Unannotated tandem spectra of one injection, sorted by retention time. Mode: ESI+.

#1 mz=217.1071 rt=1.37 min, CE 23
53.044	13
78.086	13
79.042	14
83.923	13
129.167	13
155.070	23
184.056	14
217.107	100

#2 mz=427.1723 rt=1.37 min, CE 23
51.078	19
114.967	19
170.844	20
415.170	24
423.037	19
427.172	100

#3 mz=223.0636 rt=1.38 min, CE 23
51.062	10
52.066	12
106.855	10
223.064	100

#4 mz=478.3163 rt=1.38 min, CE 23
78.013	81
78.110	88
294.292	100
413.219	87

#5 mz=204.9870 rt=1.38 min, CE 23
46.004	9
88.978	17
98.133	9
126.000	10
133.138	11
134.846	10
178.074	9
192.095	8
204.987	100

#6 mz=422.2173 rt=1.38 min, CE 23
97.890	99
104.066	100
142.128	93
175.024	89
201.108	85
301.852	86
394.661	92

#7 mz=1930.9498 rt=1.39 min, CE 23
162.155	95
167.313	91
174.561	84
237.801	96
469.651	83
723.423	100
908.374	85

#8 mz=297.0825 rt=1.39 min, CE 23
58.914	86
121.970	87
183.199	97
216.077	82
237.018	78
269.073	100
289.950	97

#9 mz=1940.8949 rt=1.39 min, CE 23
171.372	97
190.577	83
288.892	75
302.669	90
314.952	82
600.117	81
693.784	90
700.360	81
788.222	83
1232.592	90
1255.478	100

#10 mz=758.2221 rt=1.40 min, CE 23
80.948	6
113.928	3
149.045	11
159.071	3
167.056	9
181.108	3
208.955	3
220.953	4
221.085	9
223.065	3
225.043	8
239.095	23
281.051	28
299.062	100
318.048	3
341.019	9
355.069	35
359.029	29
383.291	3
415.036	45
429.089	58
503.108	59
608.166	3
617.814	4
758.216	4

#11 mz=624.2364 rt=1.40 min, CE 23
76.989	49
80.948	54
209.958	48
221.084	94
295.102	100
435.338	46
474.336	49
614.443	49

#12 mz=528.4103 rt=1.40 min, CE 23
60.484	84
68.311	85
69.845	80
70.986	85
123.739	89
178.482	100
459.523	95

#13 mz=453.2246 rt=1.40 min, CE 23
140.932	22
385.289	21
403.947	24
436.866	20
453.224	100

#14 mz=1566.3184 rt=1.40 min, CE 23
181.696	72
190.486	69
279.334	71
569.787	75
1352.138	100

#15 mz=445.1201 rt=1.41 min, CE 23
110.867	38
177.826	32
182.140	34
313.707	36
341.018	41
359.029	100

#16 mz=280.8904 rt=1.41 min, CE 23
95.945	16
140.033	17
174.047	17
187.068	18
203.085	100
209.140	15
212.779	16
225.794	16
253.251	16
266.111	17
274.181	17

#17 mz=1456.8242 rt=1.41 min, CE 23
195.807	89
237.912	88
257.849	95
270.960	87
435.193	92
450.078	85
553.583	82
626.834	82
807.304	90
1346.753	100
1390.964	85

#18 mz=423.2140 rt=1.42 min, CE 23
87.100	8
153.085	8
201.783	8
290.182	8
423.214	100

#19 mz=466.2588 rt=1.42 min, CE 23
51.105	86
66.885	88
75.705	89
78.855	90
87.481	88
90.346	80
147.481	93
149.394	86
168.118	84
186.411	82
188.304	100
218.218	92

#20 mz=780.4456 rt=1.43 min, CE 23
82.945	8
87.083	4
112.901	3
196.866	6
198.863	7
202.065	7
207.214	3
254.824	27
256.821	26
312.783	14
314.780	14
316.776	5
370.742	12
372.738	32
374.737	10
428.671	5
428.701	36
430.696	100
432.693	58
486.661	20
488.655	71
490.652	49
544.617	9
546.615	63
548.610	65
604.573	20
606.568	31
664.528	11

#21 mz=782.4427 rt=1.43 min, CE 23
82.945	5
196.866	7
198.862	5
202.066	6
254.825	12
256.821	25
258.819	7
312.783	6
314.779	20
316.777	9
370.742	9
372.738	27
374.734	20
428.700	18
430.697	83
432.694	100
434.691	24
486.658	5
488.656	47
490.652	63
546.614	28
548.611	71
550.607	45
604.575	5
606.569	25
608.565	29
664.531	8
666.523	8

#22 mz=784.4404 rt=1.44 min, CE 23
82.945	8
196.866	6
198.863	13
254.825	8
256.821	29
258.818	16
314.779	16
316.777	15
372.738	22
374.735	27
376.733	8
430.696	45
432.655	6
432.693	100
434.690	69
436.689	9
488.656	17
490.652	66
546.614	8
548.611	45
550.607	71
552.605	22
606.569	9
608.567	30
610.562	21
664.527	5
666.527	7
668.521	13

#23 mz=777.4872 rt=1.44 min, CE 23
228.149	29
236.877	35
254.825	35
256.823	45
278.806	28
303.373	30
427.958	30
428.701	88
430.697	100
482.149	33
488.655	83

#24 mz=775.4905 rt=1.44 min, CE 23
114.000	53
134.890	53
370.743	80
428.702	100
462.185	73
544.617	86
594.435	59

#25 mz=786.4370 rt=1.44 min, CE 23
82.945	8
198.862	9
200.859	10
254.822	10
256.822	23
258.818	26
260.815	12
314.780	15
316.777	18
372.740	14
374.735	32
376.733	19
378.729	9
430.697	22
432.693	85
434.691	100
436.688	45
488.656	8
490.653	37
548.612	18
550.607	70
552.605	68
554.603	23
608.568	20
610.565	26
612.560	12
668.521	11
670.521	8

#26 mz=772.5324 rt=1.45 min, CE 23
239.095	68
383.321	47
388.346	59
402.286	58
419.837	61
422.682	100
453.736	49
464.766	51

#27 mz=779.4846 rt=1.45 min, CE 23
162.117	10
198.862	11
202.089	21
227.899	11
254.824	21
256.821	21
265.766	11
314.778	17
370.742	14
372.739	27
428.701	26
430.696	100
432.017	12
432.694	50
488.655	70
490.653	42
546.614	43
548.611	43
606.569	26
724.638	11

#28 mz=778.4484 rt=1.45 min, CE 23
196.866	11
200.098	3
202.089	8
254.824	29
256.821	11
312.761	4
312.783	17
314.780	12
370.742	24
372.738	26
426.676	6
428.668	8
428.700	89
430.696	100
486.660	46
488.654	72
488.695	7
496.833	5
544.619	40
546.613	93
602.575	13
604.571	40
662.530	10
712.502	4

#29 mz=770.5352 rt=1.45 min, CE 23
83.722	60
132.319	47
202.089	100
274.408	52
429.991	49
433.278	71

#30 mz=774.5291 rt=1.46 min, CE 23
108.987	50
124.849	49
151.038	59
167.989	50
201.056	52
424.680	100
426.677	87
464.322	61
491.302	54
540.593	67
542.592	55
616.766	55

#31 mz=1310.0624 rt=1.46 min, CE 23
666.523	3
668.521	2
724.486	3
778.452	5
780.444	40
782.442	86
784.439	100
786.436	39
788.434	7
956.321	6
958.315	10
960.313	14
962.308	4
1016.275	3
1018.268	3
1143.051	2

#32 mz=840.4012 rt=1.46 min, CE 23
198.862	34
202.089	40
203.848	23
207.965	22
254.824	40
256.821	46
313.239	24
374.736	33
430.696	58
432.695	82
488.657	39
490.652	100
492.651	26
546.616	39
548.612	69
550.608	56
606.570	34
666.531	30
780.449	68
782.442	88
784.439	78

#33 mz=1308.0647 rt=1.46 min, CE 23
664.528	4
666.522	4
668.520	2
722.487	2
778.448	18
780.444	67
782.442	100
784.439	66
786.435	15
954.322	3
956.318	10
958.317	16
960.312	7
1014.274	4
1016.276	4
1018.271	3

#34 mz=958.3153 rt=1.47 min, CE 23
198.862	10
254.825	14
256.822	16
351.752	10
372.739	11
374.736	10
430.699	25
432.695	52
434.691	23
488.655	21
490.654	35
546.613	25
548.611	93
550.607	75
552.603	13
604.574	18
606.569	57
608.568	40
610.566	11
664.528	96
666.525	100
668.523	32
722.487	15
724.484	37
780.448	13
782.443	42
784.439	28
825.650	10

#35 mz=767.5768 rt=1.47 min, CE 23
94.129	85
133.841	98
137.129	86
148.060	93
294.901	92
530.652	92
726.151	100
736.680	99

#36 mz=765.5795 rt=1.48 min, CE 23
84.901	79
86.966	87
114.977	86
135.886	92
136.983	94
405.998	94
420.279	100
641.985	97

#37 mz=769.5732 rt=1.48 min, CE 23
125.895	100
147.812	83
271.267	87
347.155	95
378.413	88
411.746	84
546.122	86
661.456	87

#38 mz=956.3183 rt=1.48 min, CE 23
103.877	7
138.907	8
198.862	9
254.824	17
277.974	8
349.663	8
362.388	9
372.739	12
423.238	9
430.696	40
432.694	22
488.655	28
490.653	30
546.615	61
548.611	76
550.606	33
560.347	7
604.571	28
606.570	63
608.568	22
662.531	31
664.527	100
666.523	62
717.223	9
722.485	26
724.485	26
780.446	29
782.445	41

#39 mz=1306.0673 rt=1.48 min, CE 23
662.528	3
664.529	3
666.527	4
776.449	5
778.448	35
780.445	100
782.442	97
784.439	31
784.526	3
786.437	5
788.435	4
954.316	9
956.318	17
958.317	9
1012.274	3
1014.277	5
1016.277	3

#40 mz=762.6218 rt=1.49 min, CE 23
202.066	79
283.049	55
301.059	100
311.247	51
431.087	81
507.105	66

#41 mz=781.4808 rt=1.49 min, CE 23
82.945	40
196.865	32
198.863	27
254.824	37
256.821	40
314.780	24
370.741	17
372.738	48
374.738	33
428.700	24
430.697	79
432.694	100
434.693	23
488.656	37
490.653	96
546.616	44
548.610	83
550.608	59
606.568	37
608.563	37
664.529	27
724.559	16

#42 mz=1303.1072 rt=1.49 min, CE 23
202.066	10
224.894	7
664.526	7
680.511	7
776.452	7
778.451	51
780.444	100
782.442	94
784.439	77
786.440	21
788.436	6
790.427	7
954.317	10
956.319	25
958.315	25
960.316	8
1171.037	7

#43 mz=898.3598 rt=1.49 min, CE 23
229.120	15
346.706	19
430.696	54
432.692	45
488.654	34
490.653	74
492.651	21
546.611	52
548.610	100
550.608	32
604.570	20
606.569	37
638.066	16
664.526	27
780.440	28
782.445	35

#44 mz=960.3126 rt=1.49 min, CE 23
234.070	10
256.821	17
258.817	12
276.216	11
430.696	27
432.695	36
434.690	27
488.656	20
490.653	27
548.610	50
550.608	70
552.605	42
554.602	11
606.571	23
608.565	49
610.564	35
664.525	34
666.525	78
668.521	100
670.518	25
724.484	22
726.483	32
782.441	15
784.441	31
786.434	20
933.194	13

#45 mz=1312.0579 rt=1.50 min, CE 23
135.934	2
203.029	2
522.443	2
666.527	6
668.524	5
726.485	2
778.450	4
780.443	17
782.441	59
784.439	100
786.436	77
788.434	26
831.574	2
958.319	10
960.311	15
962.312	13
964.306	3
1018.269	4
1020.267	4

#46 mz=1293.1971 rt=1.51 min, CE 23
166.831	7
193.806	7
195.896	8
312.054	8
616.688	8
776.457	9
778.453	16
780.444	57
782.442	100
784.438	57
786.437	19
849.995	8
954.325	9
956.319	8
958.316	17
960.316	16
962.321	9
986.858	8
1014.284	9
1016.273	13

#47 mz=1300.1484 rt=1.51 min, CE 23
197.808	8
220.940	7
332.852	8
654.312	9
776.449	44
778.448	88
780.444	40
782.442	95
784.440	100
786.439	45
952.325	16
958.316	28
960.319	16
1018.275	12

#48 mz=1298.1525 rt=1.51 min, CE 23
135.111	6
207.129	6
232.052	6
254.824	7
282.082	6
473.177	6
768.675	7
776.450	19
778.363	6
778.449	22
780.445	57
782.442	100
784.439	65
786.436	18
953.745	6
954.322	10
956.318	18
958.316	22
960.309	10
1016.274	8
1124.701	6
1192.243	7

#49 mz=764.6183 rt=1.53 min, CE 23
80.948	100
124.010	74
131.027	93
170.220	79
172.064	81
172.159	87
484.022	87
486.466	95

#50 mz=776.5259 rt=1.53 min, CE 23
108.084	8
129.993	8
254.824	10
309.720	9
312.783	21
370.741	29
426.677	11
428.699	100
486.659	58
544.618	72
602.575	29

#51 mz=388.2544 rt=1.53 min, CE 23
99.853	100
155.142	95
202.935	89
228.107	93
260.164	88
288.741	91
329.186	83
371.229	98

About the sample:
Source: Homo sapiens
Mass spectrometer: Thermo Orbitrap Exploris 240
Time: 48 hours post infection
Strain: HFF-hTERT fibroblasts
Material: cultured fibroblast cells
Treatment: HCMV infection (TB40/E-GFP)
Sample: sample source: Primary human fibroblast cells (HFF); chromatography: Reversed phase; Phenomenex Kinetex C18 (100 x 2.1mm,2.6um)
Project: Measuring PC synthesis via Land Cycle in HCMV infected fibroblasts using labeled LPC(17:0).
